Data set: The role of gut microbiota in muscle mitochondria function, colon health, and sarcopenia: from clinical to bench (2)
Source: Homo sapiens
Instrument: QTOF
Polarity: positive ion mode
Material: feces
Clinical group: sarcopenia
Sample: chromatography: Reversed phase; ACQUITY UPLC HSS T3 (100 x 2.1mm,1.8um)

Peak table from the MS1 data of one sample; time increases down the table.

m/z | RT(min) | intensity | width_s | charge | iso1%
211.133 | 3.71 | 9.4e2 | 14 | - | -
500.274 | 3.71 | 6.6e2 | 6 | 1 | 37
283.153 | 3.71 | 4.7e2 | 49 | - | -
130.159 | 3.71 | 3.4e2 | 11 | - | -
133.102 | 3.71 | 3.1e2 | 9 | - | -
111.044 | 3.71 | 2.8e2 | 7 | - | -
186.113 | 3.71 | 1.3e3 | 2 | - | -
127.075 | 3.71 | 4.5e2 | 49 | - | -
131.950 | 3.71 | 3.3e2 | 9 | - | -
125.026 | 3.71 | 2.9e2 | 12 | - | -
604.352 | 3.72 | 6.8e2 | 2 | - | -
337.171 | 3.72 | 6.1e2 | 4 | - | -
609.308 | 3.72 | 4.0e2 | 2 | - | -
629.313 | 3.73 | 1.2e3 | 3 | - | -
99.044 | 3.73 | 7.0e2 | 49 | - | -
237.148 | 3.73 | 2.7e2 | 2 | - | -
74.932 | 3.73 | 2.6e2 | 6 | - | -
137.060 | 3.74 | 4.3e2 | 29 | - | -
334.212 | 3.74 | 3.7e2 | 2 | - | -
191.022 | 3.74 | 2.9e2 | 3 | - | -
123.081 | 3.75 | 4.1e2 | 44 | - | -
77.039 | 3.75 | 2.9e2 | 4 | - | -
223.132 | 3.76 | 9.8e2 | 43 | - | -
166.087 | 3.76 | 6.0e2 | 2 | - | -
120.081 | 3.76 | 9.9e2 | 2 | - | -
311.145 | 3.76 | 3.2e2 | 12 | - | -
241.143 | 3.77 | 8.4e2 | 19 | - | -
169.122 | 3.77 | 3.4e2 | 20 | - | -
240.987 | 3.77 | 2.7e2 | 2 | - | -
357.698 | 3.78 | 6.9e2 | 2 | - | -
713.333 | 3.78 | 6.7e2 | 2 | - | -
113.060 | 3.78 | 6.5e2 | 45 | - | -
338.967 | 3.78 | 5.7e2 | 48 | - | -
349.185 | 3.78 | 5.4e2 | 2 | - | -
146.117 | 3.78 | 4.0e2 | 18 | - | -
149.096 | 3.78 | 3.0e2 | 6 | - | -
288.120 | 3.79 | 9.7e2 | 3 | - | -
226.144 | 3.79 | 7.1e2 | 4 | - | -
194.116 | 3.79 | 5.0e2 | 10 | - | -
265.142 | 3.79 | 5.0e2 | 52 | - | -
